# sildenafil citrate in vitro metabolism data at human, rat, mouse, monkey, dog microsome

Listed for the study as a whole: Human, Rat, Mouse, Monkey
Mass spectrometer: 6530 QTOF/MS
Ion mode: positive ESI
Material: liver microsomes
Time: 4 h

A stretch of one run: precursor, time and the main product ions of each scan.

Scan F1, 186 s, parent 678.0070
	119.0725: 210
	130.0961: 308
	136.0620: 291
	212.1022: 194
	252.0321: 208
	282.9001: 240
	300.8901: 262
	312.0528: 427
	313.3596: 180
	330.0573: 153
	330.1327: 182
	330.9406: 999
	331.9482: 160
	348.9548: 177
	350.0141: 527
	351.9415: 158
	368.0160: 164
	410.9134: 169
	416.2517: 205
	452.9213: 199
	482.7897: 186
	570.0185: 161

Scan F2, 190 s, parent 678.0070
	108.0573: 243
	129.0941: 843
	129.1379: 398
	136.0603: 673
	136.9365: 439
	137.0703: 458
	216.9020: 286
	234.9037: 505
	250.0792: 624
	287.1002: 230
	312.0486: 999
	312.9251: 535
	320.0833: 316
	330.9535: 338
	350.0082: 368
	390.8395: 572
	410.8987: 549
	418.7980: 225
	468.8406: 227
	474.7542: 220
	483.1213: 296
	502.9958: 296

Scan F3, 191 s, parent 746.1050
	108.0440: 126
	136.0612: 431
	150.0569: 321
	178.0859: 55
	204.0678: 90
	221.0940: 23
	222.0791: 42
	258.0500: 25
	276.0588: 74
	284.0304: 30
	301.0556: 35
	302.0442: 999
	303.0484: 136
	312.0482: 38
	320.0570: 269
	321.0629: 50
	322.0579: 23
	330.0644: 23
	400.0207: 107
	410.0271: 74
	428.0377: 24
	508.0128: 27

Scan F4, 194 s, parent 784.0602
	115.0540: 312
	136.0555: 358
	160.0774: 626
	232.0789: 806
	266.0027: 467
	272.1269: 473
	312.0507: 999
	330.0597: 293
	330.9285: 791
	339.9964: 798
	350.0138: 548
	368.0185: 516
	377.0739: 602
	436.9783: 353
	437.9861: 416
	447.9790: 441
	491.1631: 366
	500.7259: 467
	533.9669: 546
	588.6494: 501
	726.0561: 325
	767.0325: 364

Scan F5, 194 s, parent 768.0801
	112.0855: 252
	136.0624: 400
	150.0508: 475
	178.0870: 365
	200.9919: 229
	204.0671: 591
	212.9277: 218
	222.0677: 344
	280.0376: 207
	312.0527: 999
	314.9603: 479
	334.0346: 486
	335.0338: 314
	366.9893: 342
	421.0044: 539
	423.0146: 304
	431.9991: 481
	434.9921: 240
	520.9810: 572
	521.9575: 290
	566.7335: 240
	585.0096: 306

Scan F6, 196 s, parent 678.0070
	120.0653: 558
	134.9875: 526
	136.0661: 803
	158.0918: 216
	214.0713: 241
	214.9596: 373
	232.9531: 389
	312.0557: 580
	318.9625: 208
	330.0710: 373
	330.9363: 999
	331.0601: 640
	350.0188: 217
	351.0005: 254
	369.0269: 213
	401.9294: 336
	402.8183: 473
	447.9690: 156
	453.2130: 224
	507.7720: 248
	522.7864: 313
	663.5995: 172

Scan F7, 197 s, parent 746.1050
	108.0453: 100
	136.0614: 330
	137.0658: 45
	150.0561: 235
	176.9953: 48
	204.0658: 66
	222.0745: 32
	240.0783: 25
	258.0564: 23
	276.0639: 78
	302.0443: 999
	303.0517: 166
	304.0451: 23
	312.0510: 38
	320.0540: 226
	321.0591: 49
	400.0203: 110
	410.0297: 48
	428.0396: 26
	594.0157: 36

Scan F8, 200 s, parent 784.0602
	136.0659: 594
	150.0557: 999
	174.8922: 245
	204.0631: 529
	216.8873: 291
	222.0787: 315
	223.0746: 400
	288.9314: 251
	312.0478: 628
	312.9152: 271
	321.0603: 293
	330.0394: 521
	330.9331: 461
	340.0038: 886
	340.9951: 434
	439.9482: 279
	447.9786: 393
	466.0046: 531
	474.9016: 263
	551.1172: 284
	629.7061: 453
	669.0325: 368

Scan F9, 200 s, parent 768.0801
	131.1131: 999
	167.0739: 962
	204.0664: 939
	221.0917: 745
	232.0839: 662
	242.9983: 512
	312.0489: 416
	313.0422: 443
	314.9641: 644
	334.0288: 436
	341.0480: 556
	368.9903: 769
	372.9115: 451
	420.2181: 466
	431.9897: 424
	433.0047: 454
	450.0176: 713
	451.0417: 910
	474.0155: 412
	482.9727: 416
	501.9575: 428
	518.9814: 404

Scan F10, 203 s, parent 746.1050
	108.0445: 89
	136.0629: 408
	137.0634: 44
	150.0546: 436
	151.0551: 47
	155.1201: 26
	176.9925: 93
	178.0850: 100
	202.0433: 27
	204.0680: 91
	222.0814: 41
	259.0618: 38
	276.0665: 37
	302.0445: 999
	303.0498: 145
	312.0493: 65
	320.0519: 312
	321.0563: 57
	400.0239: 176
	410.0233: 60
	428.0416: 57
	594.0267: 58

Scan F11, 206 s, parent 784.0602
	120.0849: 265
	150.0528: 895
	178.0808: 494
	214.9562: 409
	239.0520: 266
	312.0469: 460
	312.9333: 480
	330.0645: 257
	330.9337: 999
	339.9914: 579
	340.9979: 264
	350.0053: 814
	388.9779: 287
	422.0704: 215
	437.9741: 214
	440.9603: 221
	515.9713: 275
	542.7641: 254
	631.9631: 270
	666.8706: 231
	669.0720: 396
	762.8820: 306

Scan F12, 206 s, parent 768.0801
	136.0596: 999
	150.0575: 615
	167.0827: 452
	200.9314: 437
	204.0849: 401
	205.0661: 545
	296.9447: 306
	312.0459: 290
	314.9695: 460
	324.0240: 481
	334.0331: 281
	341.0457: 425
	352.0508: 251
	366.9950: 421
	403.9646: 290
	421.0176: 330
	434.0066: 399
	468.2630: 256
	503.9592: 388
	516.9359: 251
	560.7058: 423
	672.0925: 260

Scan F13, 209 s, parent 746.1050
	108.0467: 126
	136.0620: 323
	137.0660: 55
	150.0556: 372
	151.0586: 64
	161.0829: 32
	162.0387: 30
	178.0865: 35
	204.0666: 100
	222.0790: 67
	258.0517: 31
	276.0623: 100
	284.0366: 29
	302.0435: 999
	303.0472: 139
	304.0563: 32
	312.0508: 74
	320.0557: 330
	400.0256: 100
	410.0271: 59
	437.0929: 38
	594.0211: 30

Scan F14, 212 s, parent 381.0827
	108.0408: 149
	110.9616: 89
	119.0387: 111
	121.0213: 107
	122.0580: 330
	130.1002: 98
	132.0478: 123
	136.0614: 708
	167.0790: 350
	176.9893: 90
	177.8856: 142
	178.8911: 122
	200.9254: 117
	202.9076: 511
	216.8960: 106
	220.9218: 999
	234.9266: 92
	238.8241: 96
	239.0094: 89
	280.8929: 89
	282.8710: 117
	326.8736: 134

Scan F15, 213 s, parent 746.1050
	108.0440: 101
	136.0625: 364
	150.0563: 264
	151.0596: 117
	178.0899: 36
	204.0621: 48
	222.0766: 73
	258.0563: 85
	276.0691: 62
	302.0450: 999
	303.0461: 218
	304.0469: 40
	312.0469: 114
	320.0562: 322
	321.0574: 57
	400.0174: 103
	410.0290: 64
	428.0406: 34
	429.0368: 40
	490.9793: 31
	496.0582: 38
	594.0259: 28

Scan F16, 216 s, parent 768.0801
	136.0604: 292
	167.0765: 430
	204.0552: 329
	250.0993: 277
	280.9685: 233
	302.0475: 273
	312.0493: 241
	314.9659: 696
	324.0279: 862
	334.0453: 492
	367.0028: 517
	421.9978: 636
	432.0034: 361
	471.6658: 329
	500.9677: 999
	503.9439: 330
	511.9356: 336
	512.9585: 295
	520.9690: 474
	542.0280: 270
	617.9772: 503
	718.4975: 251

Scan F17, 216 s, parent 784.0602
	134.9901: 571
	137.0706: 999
	167.0862: 362
	174.0143: 229
	176.0065: 280
	176.9926: 329
	178.0880: 965
	200.9181: 385
	222.0696: 411
	250.0894: 504
	294.9056: 372
	302.0379: 330
	313.0558: 430
	330.9377: 377
	339.9914: 881
	350.0045: 693
	355.0012: 475
	437.9756: 375
	509.1836: 227
	535.0378: 273
	573.2977: 310
	669.0633: 392

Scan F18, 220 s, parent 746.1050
	108.0443: 145
	136.0630: 438
	150.0550: 348
	151.0712: 26
	176.9926: 89
	178.0881: 48
	204.0697: 98
	205.0673: 67
	258.0489: 49
	276.0647: 60
	302.0444: 999
	303.0490: 172
	312.0478: 36
	320.0540: 431
	330.0598: 63
	400.0176: 172
	410.0272: 43
	428.0286: 39
	435.0943: 25
	508.0010: 28
	576.0181: 26
	594.0304: 61

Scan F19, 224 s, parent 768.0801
	108.0455: 468
	129.1371: 539
	150.0591: 424
	266.9416: 594
	312.0490: 863
	314.9650: 741
	334.0363: 999
	354.9185: 395
	366.9906: 441
	368.9801: 392
	392.0792: 442
	415.8927: 424
	432.7394: 422
	450.0090: 791
	493.0763: 373
	502.9678: 395
	503.9651: 990
	510.0142: 503
	518.9910: 416
	520.9509: 499
	521.0011: 589
	598.9916: 384

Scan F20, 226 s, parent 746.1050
	108.0423: 82
	136.0622: 290
	137.0653: 33
	150.0547: 183
	176.9927: 57
	205.0621: 38
	222.0721: 64
	258.0623: 40
	276.0634: 99
	284.0413: 37
	302.0438: 999
	303.0494: 102
	312.0500: 58
	320.0568: 366
	321.0592: 34
	330.0577: 31
	400.0239: 75
	410.0305: 70
	428.0310: 35
	496.0303: 29
	594.0317: 53
	596.0325: 26

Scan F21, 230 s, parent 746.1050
	108.0454: 168
	136.0633: 380
	137.0659: 42
	150.0568: 335
	151.0621: 31
	178.0863: 97
	204.0661: 100
	276.0648: 30
	302.0449: 999
	303.0461: 105
	312.0466: 47
	320.0562: 379
	330.0615: 31
	400.0214: 135
	401.0234: 33
	410.0251: 54
	428.0369: 65
	446.1557: 34
	489.9872: 55
	576.0149: 26
	594.0121: 43
	595.0700: 33

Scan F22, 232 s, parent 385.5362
	120.9464: 173
	123.0604: 321
	130.0649: 209
	136.0582: 999
	137.0629: 218
	147.1159: 179
	150.0546: 757
	160.9133: 338
	165.0699: 159
	175.0580: 183
	200.9275: 223
	220.9211: 270
	222.9056: 156
	224.9752: 388
	230.8808: 161
	231.8745: 183
	244.8885: 280
	255.8359: 185
	264.8708: 320
	282.8788: 415
	322.3457: 201
	325.0108: 179

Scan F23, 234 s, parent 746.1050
	108.0456: 124
	136.0616: 302
	137.0570: 27
	150.0566: 270
	176.9952: 66
	204.0698: 106
	222.0761: 23
	258.0532: 87
	276.0709: 73
	302.0446: 999
	303.0461: 89
	312.0507: 55
	320.0542: 145
	321.0577: 36
	330.0594: 50
	400.0156: 105
	410.0314: 46
	428.0424: 45
	437.0893: 39
	442.0349: 23
	489.9841: 24
	594.0165: 45

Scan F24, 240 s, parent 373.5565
	108.0440: 444
	119.0370: 107
	122.0603: 30
	125.0746: 36
	133.8935: 22
	136.0636: 999
	137.0666: 101
	138.0580: 25
	148.0407: 71
	150.0576: 26
	158.0615: 32
	158.9773: 28
	161.0499: 23
	200.9229: 52
	204.0676: 46
	232.0874: 21
	234.8723: 22
	270.8283: 20
	280.8850: 22
	282.8765: 30
	284.0244: 43
	320.0599: 27

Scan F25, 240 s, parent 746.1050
	136.0617: 259
	137.0645: 79
	150.0549: 481
	151.0571: 40
	178.0854: 118
	179.0900: 47
	192.0589: 35
	204.0711: 65
	222.0815: 67
	276.0600: 41
	284.0282: 32
	302.0441: 999
	303.0521: 127
	312.0523: 96
	313.0536: 40
	320.0530: 268
	321.0634: 44
	330.0712: 36
	400.0189: 118
	437.0907: 44
	576.0135: 41
	594.0238: 71

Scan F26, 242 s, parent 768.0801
	136.0693: 252
	150.0616: 418
	204.0646: 309
	214.0744: 432
	250.0906: 563
	266.9341: 511
	302.0503: 733
	312.0484: 666
	313.0498: 242
	314.9695: 999
	324.0105: 319
	330.0678: 339
	367.9901: 436
	422.0042: 384
	479.0937: 340
	500.9563: 513
	501.9934: 415
	503.9733: 305
	520.9642: 697
	521.9506: 309
	585.0022: 293
	735.8345: 236

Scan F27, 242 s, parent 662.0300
	105.9631: 85
	110.0730: 156
	136.0601: 999
	137.0634: 156
	158.0925: 148
	198.9756: 97
	232.0813: 193
	262.8728: 101
	266.9443: 217
	302.0332: 129
	314.9743: 428
	316.9411: 126
	320.1745: 156
	334.0294: 142
	432.0374: 259
	452.0115: 145
	486.2125: 105
	495.9300: 123
	513.9590: 193
	528.7473: 169
	556.6994: 99
	562.8096: 81

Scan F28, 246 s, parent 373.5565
	108.0443: 753
	109.0476: 113
	119.0338: 194
	120.0331: 42
	122.0588: 45
	130.0637: 45
	133.0661: 50
	136.0629: 999
	137.0679: 120
	150.0577: 68
	152.9020: 44
	176.9952: 65
	178.0828: 48
	182.9067: 49
	200.9227: 67
	204.0665: 51
	214.8644: 41
	220.9208: 43
	222.0750: 59
	240.0877: 48
	258.8603: 60
	302.0437: 53

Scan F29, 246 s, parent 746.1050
	108.0445: 85
	126.0443: 27
	136.0608: 306
	150.0542: 194
	151.0601: 44
	160.0738: 39
	178.0883: 41
	204.0647: 128
	232.0758: 34
	276.0621: 77
	302.0431: 999
	303.0499: 115
	312.0479: 127
	320.0545: 319
	330.0663: 72
	400.0119: 45
	401.0277: 50
	410.0232: 34
	411.0302: 28
	428.0481: 48
	496.0555: 41
	594.0141: 36

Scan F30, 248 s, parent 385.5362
	107.0858: 187
	110.9900: 307
	123.0663: 172
	133.0801: 127
	136.0617: 999
	137.0632: 89
	149.0771: 70
	175.0762: 75
	176.9776: 112
	183.0194: 71
	200.9221: 124
	201.9229: 121
	204.0771: 75
	217.9328: 74
	222.9026: 181
	223.8932: 92
	240.8596: 58
	248.8701: 89
	262.8891: 98
	264.8895: 260
	276.8700: 67
	280.8912: 211

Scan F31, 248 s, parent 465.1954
	109.0486: 129
	110.0940: 310
	120.0778: 119
	121.0848: 190
	129.0995: 102
	136.0656: 151
	186.0820: 155
	210.0975: 161
	223.9241: 146
	226.0959: 99
	238.8535: 183
	281.1125: 999
	288.8502: 108
	302.8623: 102
	309.1335: 437
	310.1430: 186
	311.1521: 169
	312.1430: 137
	325.8987: 104
	329.8336: 111
	340.8190: 218
	390.1368: 123

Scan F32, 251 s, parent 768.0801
	150.0577: 576
	224.0140: 463
	250.0857: 332
	311.1532: 320
	315.9622: 430
	334.0279: 613
	342.0413: 630
	372.0358: 395
	402.9942: 497
	414.9203: 354
	421.0073: 344
	432.0064: 847
	503.9706: 835
	517.9830: 396
	518.9834: 434
	520.9694: 999
	521.9485: 369
	523.0342: 325
	578.7104: 515
	599.9590: 778
	616.9938: 602
	617.9857: 320

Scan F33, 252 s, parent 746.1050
	108.0462: 154
	136.0631: 356
	137.0623: 70
	138.0495: 32
	150.0569: 254
	152.0643: 27
	176.9909: 39
	204.0705: 27
	258.0612: 44
	276.0623: 124
	284.0374: 37
	302.0439: 999
	303.0455: 48
	312.0490: 101
	320.0580: 279
	321.0589: 60
	330.0570: 38
	400.0186: 140
	428.0383: 40
	508.0081: 29
	509.0208: 29
	594.0147: 37

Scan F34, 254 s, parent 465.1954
	127.0512: 133
	135.0782: 185
	136.0641: 128
	145.0626: 130
	214.0731: 164
	221.0754: 141
	237.0909: 193
	238.0912: 224
	241.0636: 243
	266.0844: 147
	280.0995: 125
	281.1034: 999
	282.1009: 303
	282.1477: 159
	299.1208: 169
	304.8195: 168
	304.8683: 168
	309.1378: 615
	310.1444: 360
	311.1408: 215
	358.1007: 197
	384.8506: 152

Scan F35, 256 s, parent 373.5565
	105.0714: 28
	106.0268: 51
	108.0454: 350
	109.0508: 67
	114.9864: 26
	119.0372: 81
	125.0703: 43
	136.0626: 999
	137.0656: 79
	150.0542: 49
	158.0628: 24
	160.9385: 23
	173.0695: 26
	176.9898: 44
	177.9886: 23
	178.9507: 39
	204.0624: 125
	223.0793: 50
	233.0904: 46
	258.8572: 22
	280.8882: 86
	284.0298: 33

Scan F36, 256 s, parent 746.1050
	106.0297: 35
	108.0470: 133
	124.0417: 46
	136.0618: 289
	150.0547: 322
	151.0567: 34
	162.0770: 35
	178.0860: 61
	204.0688: 91
	222.0744: 47
	276.0668: 123
	302.0447: 999
	303.0464: 149
	304.0461: 31
	312.0584: 58
	320.0559: 273
	321.0650: 42
	400.0197: 69
	410.0261: 103
	411.0304: 31
	489.9970: 55
	576.0045: 35

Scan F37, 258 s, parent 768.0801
	108.0423: 336
	136.0604: 325
	150.0540: 999
	180.0602: 374
	204.0623: 405
	205.0711: 611
	214.0723: 307
	312.0540: 291
	314.9400: 334
	320.0545: 342
	324.0244: 253
	352.9017: 276
	378.8984: 232
	432.0145: 331
	451.0024: 217
	511.9582: 216
	518.9809: 609
	520.9742: 434
	530.9795: 270
	584.9802: 366
	601.0013: 227
	644.7749: 259

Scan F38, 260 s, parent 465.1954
	136.0597: 311
	158.9863: 117
	181.0846: 165
	182.9012: 150
	214.0659: 123
	239.1412: 151
	253.0743: 181
	266.0673: 125
	271.1164: 166
	278.8145: 148
	281.1099: 800
	282.1059: 397
	297.0905: 130
	304.9050: 137
	309.1339: 999
	310.1403: 499
	318.8211: 180
	329.0669: 136
	339.3181: 115
	345.8854: 171
	359.1172: 165
	365.7458: 154

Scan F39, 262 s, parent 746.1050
	108.0460: 166
	136.0614: 579
	150.0546: 460
	151.0567: 52
	177.0006: 42
	204.0694: 72
	222.0747: 47
	226.0728: 35
	258.0504: 47
	276.0656: 31
	284.0234: 54
	302.0435: 999
	303.0443: 145
	312.0485: 143
	320.0573: 330
	400.0324: 144
	410.0320: 93
	428.0436: 35
	508.0019: 31
	594.0220: 37
	711.0585: 31
	729.0620: 29

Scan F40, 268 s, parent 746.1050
	108.0447: 95
	109.0462: 51
	136.0612: 519
	137.0627: 108
	150.0565: 362
	151.0548: 77
	178.0928: 81
	204.0650: 123
	258.0580: 42
	276.0707: 152
	286.1476: 40
	302.0456: 999
	303.0504: 64
	320.0548: 259
	321.0580: 39
	322.0611: 43
	330.0632: 88
	400.0330: 204
	410.0211: 149
	496.0370: 40
	576.0154: 50
	594.0226: 94

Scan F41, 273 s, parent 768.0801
	178.0760: 303
	204.0687: 247
	284.0204: 336
	299.9081: 285
	312.0437: 999
	314.9836: 499
	330.0077: 379
	336.8866: 482
	403.9874: 487
	432.0114: 655
	485.9690: 329
	501.9565: 317
	503.9457: 265
	504.4695: 285
	520.9836: 827
	521.9559: 370
	599.9728: 322
	610.0119: 302
	611.9918: 263
	617.9958: 324
	650.6943: 474
	695.6512: 247

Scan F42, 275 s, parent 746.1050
	108.0479: 151
	136.0603: 399
	150.0579: 520
	163.0269: 56
	176.9899: 96
	179.0913: 77
	204.0766: 74
	274.1111: 44
	276.0668: 218
	301.0616: 51
	302.0443: 999
	303.0453: 105
	304.0400: 86
	320.0503: 378
	321.0564: 104
	398.0693: 46
	400.0242: 256
	410.0304: 132
	428.0323: 87
	514.0266: 45
	729.0886: 63
	740.9853: 43

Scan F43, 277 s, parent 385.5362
	108.0452: 233
	112.0869: 117
	119.0367: 200
	136.0612: 999
	150.0555: 130
	152.0603: 203
	157.0482: 182
	160.0683: 208
	177.0808: 224
	183.9084: 173
	220.9231: 158
	231.8573: 97
	232.9404: 318
	235.9959: 127
	244.8839: 121
	258.8660: 158
	272.8402: 181
	280.8921: 462
	282.9961: 292
	296.9987: 147
	312.0662: 101
	357.7201: 174

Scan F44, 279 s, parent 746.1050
	108.0430: 83
	136.0602: 236
	138.0609: 42
	148.0395: 72
	150.0548: 355
	151.0583: 102
	176.9939: 34
	178.0884: 98
	204.0686: 103
	216.0272: 29
	222.0704: 37
	276.0761: 49
	302.0466: 999
	303.0505: 218
	320.0558: 323
	321.0542: 96
	330.0621: 68
	398.0143: 29
	400.0226: 62
	410.0356: 40
	428.0411: 62
	577.0446: 39

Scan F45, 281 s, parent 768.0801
	123.0541: 695
	150.0503: 551
	164.0675: 359
	167.0823: 533
	233.0842: 373
	250.0942: 999
	301.0699: 386
	312.0459: 638
	314.9592: 727
	324.0121: 611
	352.9086: 598
	360.9073: 357
	501.0993: 446
	519.9836: 404
	520.9673: 448
	541.7746: 385
	587.9327: 453
	599.9675: 435
	616.9938: 780
	653.0807: 382
	670.0899: 345
	716.9871: 431

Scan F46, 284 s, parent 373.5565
	108.0466: 408
	109.0453: 51
	111.0668: 40
	119.0362: 32
	123.0565: 47
	125.0723: 44
	132.0786: 33
	136.0629: 999
	136.9328: 65
	137.0632: 146
	158.0567: 55
	162.0496: 43
	176.9949: 67
	186.0648: 50
	198.8847: 42
	198.9198: 37
	204.0725: 125
	212.8944: 54
	242.8889: 39
	262.8772: 38
	269.8125: 39
	356.8622: 34

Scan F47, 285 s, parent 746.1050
	108.0430: 103
	110.0677: 51
	124.0369: 58
	136.0616: 483
	150.0562: 236
	178.0839: 64
	184.0814: 41
	204.0635: 84
	276.0629: 116
	301.0565: 51
	302.0430: 999
	303.0493: 152
	312.0442: 92
	320.0496: 220
	321.0586: 81
	374.0178: 53
	400.0188: 101
	401.0204: 87
	410.0151: 63
	507.0352: 41
	507.9951: 41
	594.0129: 53

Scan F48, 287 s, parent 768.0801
	129.0986: 465
	130.0694: 240
	160.0770: 230
	196.0959: 349
	204.0629: 618
	250.0930: 240
	298.9030: 215
	312.0420: 163
	315.9496: 272
	324.0206: 999
	335.9625: 241
	432.0077: 226
	433.9857: 224
	485.9571: 210
	491.9933: 190
	500.0173: 182
	520.9641: 328
	523.9678: 347
	531.9570: 362
	616.9934: 457
	652.0666: 278
	656.0706: 230

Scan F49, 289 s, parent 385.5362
	108.0389: 91
	117.0600: 131
	120.9497: 79
	121.0273: 84
	134.1082: 122
	136.0596: 999
	150.0541: 108
	174.8824: 105
	203.0757: 110
	205.0801: 107
	220.8830: 136
	220.9225: 104
	222.8977: 81
	240.8536: 96
	242.8846: 114
	244.9196: 105
	246.1478: 94
	246.8792: 146
	251.0061: 146
	262.8662: 115
	282.8827: 93
	284.8815: 94

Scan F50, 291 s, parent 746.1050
	106.0272: 34
	108.0415: 119
	136.0635: 435
	150.0554: 207
	162.0467: 36
	176.9929: 62
	178.0872: 47
	204.0704: 115
	214.0748: 43
	222.0872: 40
	256.9648: 48
	276.0646: 81
	302.0456: 999
	303.0491: 63
	320.0551: 385
	321.0696: 74
	398.0833: 37
	410.0365: 41
	496.0396: 72
	514.0459: 54
	594.0190: 52
	595.0096: 52

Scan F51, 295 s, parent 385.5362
	105.0496: 173
	108.0441: 260
	119.0380: 268
	136.0613: 999
	136.9298: 539
	151.0892: 173
	176.9567: 156
	180.9741: 143
	203.0760: 128
	216.1081: 158
	220.9220: 368
	221.8827: 147
	222.8861: 180
	224.8792: 199
	240.8584: 164
	255.8371: 238
	258.8642: 147
	258.9503: 308
	270.8910: 480
	278.9265: 177
	283.0475: 278
	348.7388: 133

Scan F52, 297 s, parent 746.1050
	108.0447: 148
	136.0605: 324
	150.0566: 346
	159.0596: 49
	176.9931: 67
	204.0700: 36
	222.0736: 153
	258.0426: 79
	276.0638: 80
	277.0553: 42
	284.0426: 61
	302.0449: 999
	303.0452: 139
	312.0552: 96
	318.0435: 65
	320.0522: 397
	321.0512: 69
	356.0195: 40
	398.0015: 42
	400.0183: 122
	428.0362: 45
	496.0440: 40

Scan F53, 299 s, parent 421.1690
	136.0614: 360
	150.0552: 115
	176.9957: 100
	181.0917: 152
	187.0867: 146
	198.0665: 103
	220.9224: 112
	232.8693: 193
	240.0658: 291
	240.8608: 109
	242.1063: 296
	252.0805: 129
	258.8677: 139
	268.9021: 170
	269.1059: 999
	270.1132: 251
	282.8731: 161
	285.0977: 141
	297.1323: 258
	298.1462: 107
	344.9578: 118
	378.1141: 114

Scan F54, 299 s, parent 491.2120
	100.1011: 910
	101.1048: 612
	119.0364: 779
	162.0676: 539
	182.0752: 310
	216.8965: 297
	254.0845: 711
	263.0820: 393
	266.0800: 832
	281.1006: 969
	282.1031: 580
	283.1160: 578
	297.0865: 324
	297.1332: 671
	309.1408: 385
	310.1443: 999
	311.1538: 538
	354.8025: 457
	376.1028: 300
	393.1857: 320
	432.7672: 499
	473.1962: 891

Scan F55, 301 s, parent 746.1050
	108.0457: 274
	136.0625: 642
	150.0562: 180
	176.0668: 50
	178.0794: 64
	204.0648: 71
	205.0626: 46
	258.0562: 57
	276.0619: 67
	302.0447: 999
	303.0489: 278
	312.0552: 131
	320.0534: 422
	321.0606: 68
	398.0073: 60
	400.0148: 134
	410.0287: 47
	428.0475: 100
	477.9738: 48
	489.9825: 53
	576.0056: 77
	594.0319: 49

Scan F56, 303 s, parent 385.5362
	108.0466: 163
	136.0613: 999
	150.0550: 476
	153.0200: 155
	171.0181: 214
	176.0660: 184
	176.9756: 150
	184.9995: 199
	191.0858: 332
	194.8398: 217
	222.0613: 192
	224.8708: 201
	228.9287: 140
	240.9011: 161
	244.9097: 189
	249.8690: 369
	250.8468: 193
	264.8664: 222
	268.9030: 157
	282.8579: 155
	297.9992: 151
	324.8908: 153

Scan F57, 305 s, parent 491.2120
	100.0994: 999
	101.1043: 140
	136.0644: 126
	223.0876: 197
	254.0926: 289
	281.1111: 284
	282.0938: 326
	283.1120: 277
	286.8452: 329
	297.1031: 714
	298.0959: 112
	300.1141: 175
	310.1430: 694
	310.8348: 164
	311.1568: 247
	324.1569: 126
	327.1424: 112
	336.9731: 148
	349.1577: 131
	473.1995: 445
	474.2138: 354
	475.1903: 108

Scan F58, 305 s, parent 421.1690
	108.0427: 152
	136.0639: 340
	147.0701: 98
	150.0515: 258
	152.0772: 105
	167.0833: 114
	182.0799: 87
	185.0683: 129
	216.8969: 78
	240.0593: 185
	241.1064: 301
	258.8622: 118
	258.9933: 80
	268.0965: 146
	269.1049: 999
	270.1167: 221
	276.8814: 97
	284.8752: 118
	285.0915: 119
	292.8533: 112
	317.0647: 78
	342.8391: 80

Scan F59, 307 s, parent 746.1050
	136.0614: 587
	137.0710: 103
	150.0571: 299
	162.0440: 83
	204.0667: 64
	221.0911: 79
	256.9682: 56
	276.0689: 105
	302.0466: 999
	303.0538: 215
	320.0546: 480
	374.0526: 56
	382.0111: 67
	398.0194: 52
	400.0170: 175
	410.0302: 121
	428.0378: 78
	477.9816: 51
	480.8460: 65
	489.9826: 67
	508.0068: 67
	594.0253: 65

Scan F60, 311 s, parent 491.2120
	100.0986: 999
	101.0671: 166
	119.0636: 176
	163.0718: 219
	171.0509: 133
	214.0721: 157
	239.0401: 246
	280.0923: 187
	281.1075: 296
	283.1209: 207
	310.1439: 564
	311.1480: 379
	331.8689: 130
	333.8153: 161
	334.8072: 260
	336.1436: 172
	364.8352: 129
	374.1165: 136
	375.1077: 228
	412.7627: 128
	456.8134: 222
	473.1949: 364

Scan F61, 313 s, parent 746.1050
	108.0450: 98
	136.0616: 274
	150.0550: 516
	151.0541: 111
	176.0715: 64
	204.0863: 78
	222.0738: 90
	258.0492: 60
	276.0603: 206
	302.0431: 999
	302.2650: 60
	303.0544: 261
	312.0554: 98
	320.0556: 233
	321.0570: 91
	330.0574: 66
	400.0267: 87
	410.0258: 55
	477.9903: 42
	512.2988: 42
	533.8967: 42
	594.0301: 43

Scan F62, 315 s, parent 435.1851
	136.0632: 855
	146.0574: 195
	150.0571: 127
	151.0603: 202
	152.0768: 130
	171.0635: 218
	172.0496: 113
	195.1086: 155
	199.0524: 154
	245.1041: 124
	251.0934: 115
	253.0729: 112
	269.1044: 999
	280.8799: 159
	285.0988: 360
	287.8905: 135
	290.9385: 122
	297.1402: 127
	301.0711: 140
	302.8568: 168
	350.0796: 119
	354.1075: 248

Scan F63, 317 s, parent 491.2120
	100.1067: 395
	114.0848: 373
	115.0485: 360
	135.0589: 310
	136.0635: 553
	154.9860: 273
	186.0729: 302
	222.0673: 840
	281.1032: 266
	283.1264: 999
	286.9124: 245
	297.0866: 606
	303.0645: 507
	307.3056: 515
	310.1540: 412
	320.8190: 592
	342.8464: 253
	370.8406: 380
	372.7704: 516
	416.7650: 730
	431.7961: 340
	473.2007: 319
